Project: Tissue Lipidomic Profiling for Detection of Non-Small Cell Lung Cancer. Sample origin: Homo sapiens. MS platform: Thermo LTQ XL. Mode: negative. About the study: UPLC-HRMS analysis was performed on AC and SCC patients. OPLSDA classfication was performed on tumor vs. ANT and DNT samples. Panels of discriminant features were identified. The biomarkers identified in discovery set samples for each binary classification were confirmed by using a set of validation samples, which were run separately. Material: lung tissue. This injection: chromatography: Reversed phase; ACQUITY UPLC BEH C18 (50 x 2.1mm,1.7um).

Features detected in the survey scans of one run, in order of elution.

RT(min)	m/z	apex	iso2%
13.03	735.5858	4.6e4	-
13.03	148.0501	3.8e4	-
13.03	120.0187	2.8e4	-
13.03	163.0215	2.7e4	-
13.03	808.5901	2.7e4	-
13.03	132.0551	2.7e4	-
13.05	682.5727	4.4e5	-
13.05	696.6135	1.0e5	-
13.05	787.6190	5.6e4	-
13.05	938.7802	3.3e4	-
13.06	734.6291	7.9e4	-
13.06	234.0146	4.4e4	-
13.06	763.6273	3.9e4	-
13.06	718.5980	3.6e4	-
13.06	824.5817	3.1e4	-
13.06	162.8920	2.9e4	-
13.06	973.6439	2.8e4	-
13.06	179.0338	2.7e4	-
13.08	708.5959	4.0e5	-
13.08	197.0091	3.7e4	-
13.10	764.6033	9.4e4	-
13.10	645.5999	8.1e4	-
13.10	225.0117	5.5e4	-
13.10	163.0247	4.3e4	-
13.10	184.0139	4.2e4	-
13.10	703.5989	4.1e4	-
13.10	987.6319	3.4e4	-
13.10	619.5843	3.3e4	-
13.10	186.1122	3.0e4	-
13.10	710.6025	2.8e4	-
13.12	657.5597	6.9e4	-
13.12	144.0552	3.1e4	-
13.12	181.0505	2.8e4	-
13.12	171.0297	2.7e4	-
13.14	694.6162	3.1e4	-
13.14	993.6482	3.0e4	-
13.16	151.0386	3.1e4	-
13.16	127.0020	2.7e4	-
13.18	136.8615	9.1e4	-
13.18	313.2378	3.8e4	-
13.18	193.0141	2.8e4	-
13.20	654.5587	3.5e5	38
13.20	784.6068	1.5e5	-
13.20	738.5857	6.1e4	-
13.20	215.9927	3.4e4	-
13.20	149.9753	3.0e4	-
13.20	169.0503	3.0e4	-
13.22	769.6217	4.6e5	-
13.22	133.0126	2.7e5	-
13.22	890.6387	9.0e4	-
13.22	618.5811	6.4e4	-
13.22	170.0094	3.5e4	-
13.22	145.0141	3.1e4	-
13.24	458.4207	6.8e4	-
13.24	684.5786	5.7e4	-
13.24	308.0979	3.7e4	-
13.24	163.0387	3.3e4	-
13.24	194.0195	3.2e4	-
13.24	407.1678	2.9e4	-
13.26	794.6115	8.3e4	-
13.26	670.5983	7.1e4	-
13.26	648.9128	4.7e4	-
13.26	788.6207	3.7e4	-
13.26	700.9069	2.8e4	-
13.28	860.6378	1.7e5	-
13.28	743.6058	1.5e5	-
13.28	164.0087	1.2e5	-
13.28	785.6106	8.8e4	-
13.28	829.6436	7.8e4	-
13.28	706.5901	4.7e4	-
13.28	125.0228	3.9e4	-
13.28	473.2817	3.9e4	-
13.28	140.0338	3.2e4	-
13.28	321.2192	3.1e4	-
13.28	149.0453	3.0e4	-
13.28	259.1180	2.8e4	-
13.30	1183.2958	1.1e5	-
13.30	1154.7735	6.3e4	-
13.30	1171.2936	5.9e4	-
13.30	991.7138	3.7e4	-
13.32	886.6533	1.1e5	-
13.32	792.6119	7.9e4	-
13.32	817.6417	6.9e4	-
13.32	131.0333	5.9e4	-
13.32	311.2010	4.7e4	-
13.32	297.2427	4.4e4	-
13.34	871.6597	4.2e5	21
13.34	716.6189	3.6e5	14
13.34	848.6153	2.4e5	-
13.34	746.5615	1.8e5	-
13.34	808.6645	1.8e5	-
13.34	912.6691	9.8e4	-
13.34	215.0196	6.8e4	-
13.34	368.2667	6.2e4	-
13.34	179.0448	4.6e4	-
13.34	403.2633	4.3e4	-
13.34	102.5193	3.5e4	-
13.36	781.5934	2.4e5	-
13.36	776.4524	1.2e5	-
13.36	946.6895	9.9e4	-
13.36	855.5917	9.4e4	-
13.36	381.2790	7.3e4	-
13.36	666.0584	6.5e4	-
13.36	968.6485	6.1e4	-
13.36	325.2166	6.0e4	-
13.36	726.6244	4.8e4	-
13.36	907.6371	4.5e4	-
13.38	843.6562	1.7e5	-
13.38	799.6636	1.3e5	-
13.38	874.6668	9.9e4	-
13.38	893.6940	8.4e4	-
13.38	1181.7950	8.2e4	-
13.38	1170.2874	7.8e4	-
13.38	688.5868	4.6e4	-
13.38	126.0181	4.1e4	-
13.38	215.9927	4.0e4	-
13.38	733.6100	3.5e4	-
13.38	852.6553	3.2e4	-
13.39	783.9657	3.0e5	-
13.39	818.5860	2.7e5	-
13.39	367.2632	2.1e5	-
13.39	1166.7769	1.9e5	37
13.39	742.5742	1.8e5	-
13.39	705.5751	1.3e5	-
13.39	782.6488	1.3e5	-
13.39	717.5259	1.1e5	-
13.39	481.3313	9.3e4	-
13.39	809.6707	8.6e4	-
13.39	424.3294	6.2e4	-
13.39	1182.2928	5.1e4	-
13.39	923.5120	3.1e4	-
13.41	777.9614	4.5e5	-
13.41	824.6150	3.7e5	19
13.41	880.6873	1.4e5	-
13.41	856.6096	1.3e5	-
13.41	790.5947	1.1e5	-
13.41	762.9433	8.3e4	-
13.41	938.6845	8.3e4	-
13.41	702.5133	7.4e4	-
13.41	772.5112	7.2e4	-
13.41	923.0079	6.5e4	-
13.41	789.9663	6.3e4	-
13.41	763.5674	6.0e4	-
13.41	769.9507	5.1e4	-
13.41	798.4647	4.7e4	-
13.41	532.9241	4.6e4	-
13.43	830.5899	4.9e5	-
13.43	640.5877	2.0e5	-
13.43	1198.8035	1.7e5	-
13.43	854.5898	1.5e5	-
13.43	770.5691	1.0e5	-
13.43	189.0068	7.6e4	-
13.43	768.5897	6.8e4	-
13.43	1185.7333	6.4e4	-
13.43	796.5828	6.0e4	-
13.43	918.6202	6.0e4	-
13.43	801.6126	3.6e4	-
13.45	145.9980	4.7e5	-
13.45	805.5790	2.3e5	-
13.45	866.5884	2.2e5	-
13.45	835.5321	1.4e5	-
13.45	920.6761	1.1e5	-
13.45	764.5804	7.5e4	-
13.45	173.0084	3.1e4	-
13.47	894.6207	2.7e5	-
13.47	775.9500	1.7e5	-
13.47	749.5308	1.3e5	-
13.47	423.3259	1.2e5	-
13.47	960.5287	8.3e4	-
13.47	1187.7473	7.2e4	-
13.47	892.6042	6.7e4	-
13.47	958.5167	6.6e4	-
13.47	763.4445	6.2e4	-
13.47	736.5277	6.1e4	-
13.49	778.6162	4.3e5	-
13.49	695.5935	3.5e5	-
13.49	812.5420	2.5e5	-
13.49	459.3258	2.0e5	-
13.49	505.3312	1.7e5	-
13.49	903.7161	1.5e5	-
13.49	840.5717	1.1e5	-
13.49	834.5269	9.9e4	-
13.49	762.5641	7.7e4	-
13.49	920.6345	7.3e4	-
13.49	1177.2952	6.1e4	-
13.49	785.9632	5.9e4	-
13.49	171.0186	5.4e4	-
13.49	894.6601	5.3e4	-
13.49	671.4653	4.5e4	-
13.49	674.4828	3.8e4	-
13.51	668.5743	3.4e5	-
13.51	833.6107	3.1e5	-
13.51	669.5772	2.4e5	-
13.51	700.6010	2.2e5	37
13.51	716.5225	1.8e5	-
13.51	802.5589	1.8e5	-
13.51	727.6199	1.6e5	-
13.51	787.5318	1.6e5	-
13.51	702.5414	1.5e5	-
13.51	862.5532	9.2e4	-
13.51	1004.7242	8.0e4	-
13.51	922.5051	7.5e4	-
13.51	632.5962	6.2e4	-
13.51	681.6114	5.5e4	-
13.51	458.4206	4.9e4	-
13.51	112.9976	4.8e4	-
13.53	704.6186	4.5e5	14
13.53	863.5639	3.2e5	-
13.53	913.6621	2.6e5	18
13.53	720.5755	1.9e5	-
13.53	776.5578	1.8e5	-
13.53	684.6133	1.6e5	-
13.53	1178.7769	1.4e5	-
13.53	869.6101	1.1e5	-
13.53	642.5595	1.1e5	-
13.53	721.6087	4.8e4	-
13.53	747.5178	4.1e4	-
13.55	133.9980	5.1e5	-
13.55	785.6502	2.6e5	-
13.55	1178.3014	1.1e5	-
13.55	694.5923	9.0e4	-
13.55	752.5981	8.6e4	-
13.55	701.5072	8.5e4	-
13.55	673.4800	8.0e4	-
13.55	506.3344	6.8e4	-
13.55	943.5105	4.9e4	-
13.55	150.0011	3.5e4	-
13.57	680.6097	3.1e5	-
13.57	708.6147	2.5e5	-
13.57	820.6422	1.7e5	-
13.57	836.5403	1.5e5	-
13.57	776.5999	1.2e5	-
13.57	815.5618	1.1e5	-
13.57	901.7007	8.8e4	-
13.57	151.9974	7.8e4	-
13.57	600.4986	7.3e4	-
13.57	857.7612	7.2e4	-
13.57	769.5556	6.5e4	-
13.57	870.6581	6.3e4	-
13.57	609.5563	6.1e4	-
13.57	641.5905	5.9e4	-
13.57	882.6219	5.2e4	-
13.57	695.6375	4.4e4	-
13.59	742.5382	3.9e5	-
13.59	786.5277	3.1e5	-
13.59	896.6751	3.1e5	-
13.59	803.6263	1.7e5	-
13.59	760.5127	1.4e5	-
13.59	850.6312	1.3e5	-
13.59	960.0256	1.2e5	-
13.59	772.5485	1.2e5	-
13.59	685.6168	1.1e5	-
13.59	873.6720	9.1e4	-
13.59	797.9645	8.5e4	-
13.59	948.7043	8.4e4	-
13.59	1152.7613	7.8e4	-
13.59	790.4692	6.2e4	-
13.59	778.9652	6.1e4	-
13.59	822.6347	5.0e4	-
13.59	206.0194	4.3e4	-
13.61	191.0185	2.7e5	-
13.61	726.5434	2.6e5	-
13.61	698.5851	8.4e4	-
13.61	890.6941	6.6e4	-
13.61	791.5973	6.1e4	-
13.61	163.0022	5.7e4	-
13.63	810.5270	2.9e5	-
13.63	814.5588	2.8e5	-
13.63	838.5587	2.5e5	-
13.63	898.6888	2.4e5	-
13.63	139.0055	2.2e5	-
13.63	868.6052	2.0e5	-
13.63	864.5681	1.8e5	-
13.63	794.5690	1.7e5	-
13.63	861.5483	1.5e5	-
13.63	768.5511	1.4e5	-
13.63	134.8930	1.4e5	-
13.63	813.5465	1.3e5	-
13.63	164.9927	1.2e5	-
13.63	777.5614	9.5e4	-
13.63	774.5398	9.5e4	-
13.63	265.1472	8.3e4	-
13.63	753.5600	7.4e4	-
13.63	762.5273	6.3e4	-
13.63	699.4969	6.1e4	-
13.63	723.4931	6.1e4	-
13.63	171.1013	6.1e4	-
13.63	769.9508	6.0e4	-
13.63	188.0200	5.7e4	-
13.63	900.6063	4.7e4	-
13.63	231.9990	4.2e4	-
13.63	115.0021	4.2e4	-
13.63	288.0717	4.0e4	-
13.63	139.0133	3.7e4	-
13.65	790.9734	4.0e5	-
13.65	231.9306	2.6e5	-
13.65	868.6873	2.3e5	-
13.65	187.9405	1.7e5	-
13.65	126.9034	1.6e5	-
13.65	775.5473	1.2e5	-
13.65	959.5221	1.2e5	-
13.65	1034.7356	8.1e4	-
13.65	235.9251	7.8e4	-
13.65	761.5152	6.7e4	-
13.65	610.5396	5.9e4	-
13.65	238.8908	4.2e4	-
13.65	137.0341	3.8e4	-
13.66	1134.7888	8.0e4	-
13.66	131.1987	6.0e4	-
13.66	821.6338	5.7e4	-
13.66	810.9522	5.4e4	-
13.66	131.3102	5.2e4	-
13.66	143.0698	4.2e4	-
13.66	100.9319	4.0e4	-
13.68	856.6651	2.1e5	-
13.68	910.6583	1.6e5	-
13.68	911.6607	1.5e5	-
13.68	835.6403	1.2e5	-
13.68	796.6265	1.1e5	-
13.68	786.5986	9.4e4	-
13.68	884.6370	6.4e4	-
13.68	237.0256	6.3e4	-
13.68	161.9930	6.3e4	-
13.68	131.2017	6.3e4	-
13.68	468.1348	6.2e4	-
13.68	624.5923	6.0e4	-
13.68	179.0448	5.6e4	-
13.68	723.5166	5.6e4	-
13.68	136.8901	5.0e4	-
13.70	650.6084	3.6e5	-
13.70	728.6393	1.9e5	-
13.70	234.0147	4.9e4	-
13.70	158.0345	3.5e4	-
13.72	888.6684	3.5e5	-
13.72	914.6844	2.5e5	-
13.72	953.6915	1.5e5	-
13.72	714.5432	6.8e4	-
13.74	862.6556	1.4e5	-
13.76	752.5545	2.3e5	-
13.76	173.1558	2.1e5	-
13.76	989.6487	1.1e5	-
13.76	132.0286	1.1e5	-
13.76	810.6294	1.1e5	-
13.76	939.6857	1.0e5	-
13.76	825.6834	1.0e5	-
13.76	173.4066	7.5e4	-
13.76	718.5346	5.3e4	-
13.76	424.3297	5.2e4	-
13.78	1018.7395	4.9e5	30
13.78	731.6286	3.2e5	-
13.78	133.0126	3.1e5	-
13.78	214.9239	2.3e5	-
13.78	1184.3015	1.4e5	-
13.78	774.5272	1.4e5	-
13.78	137.0229	1.3e5	-
13.78	904.7196	1.3e5	-
13.78	215.1747	1.3e5	-
13.78	734.6261	1.1e5	-
13.78	795.5717	1.0e5	-
13.78	940.7976	1.0e5	-
13.78	735.6252	9.2e4	-
13.78	975.6594	8.8e4	-
13.78	938.6845	8.2e4	-
13.78	689.6192	6.7e4	-
13.78	103.0765	6.1e4	-
13.80	736.6453	1.8e5	-
13.80	940.6980	1.4e5	-
13.80	103.0754	4.8e4	-
13.82	786.6220	4.5e5	-
13.82	873.6841	2.4e5	-
13.82	722.6281	6.4e4	-
13.82	248.9724	5.3e4	-
13.82	112.0023	4.4e4	-
13.84	620.5968	2.4e5	-
13.84	804.6297	9.1e4	-
13.84	117.0176	7.1e4	-
13.84	954.6983	6.3e4	-
13.84	717.5275	5.1e4	-
13.86	698.6286	2.2e5	-
13.86	866.5888	8.3e4	-
13.88	882.7037	2.0e5	-
13.88	766.6169	1.4e5	-
13.88	995.6649	9.4e4	-
13.88	869.6079	7.2e4	-
13.88	753.5607	6.1e4	-
13.88	146.0344	6.0e4	-
13.88	922.6925	5.7e4	-
13.90	852.6461	2.5e5	-
13.90	922.6535	8.2e4	-
13.90	1194.8079	7.9e4	-
13.90	840.5718	7.6e4	-
13.90	132.0188	5.9e4	-
13.90	171.0651	5.4e4	-
13.90	171.1013	4.4e4	-
13.90	820.6204	3.8e4	-
13.90	215.9928	3.3e4	-
13.91	850.6305	4.0e5	-
13.91	960.0270	9.7e4	-
13.91	723.4948	6.4e4	-
13.91	765.6411	6.0e4	-
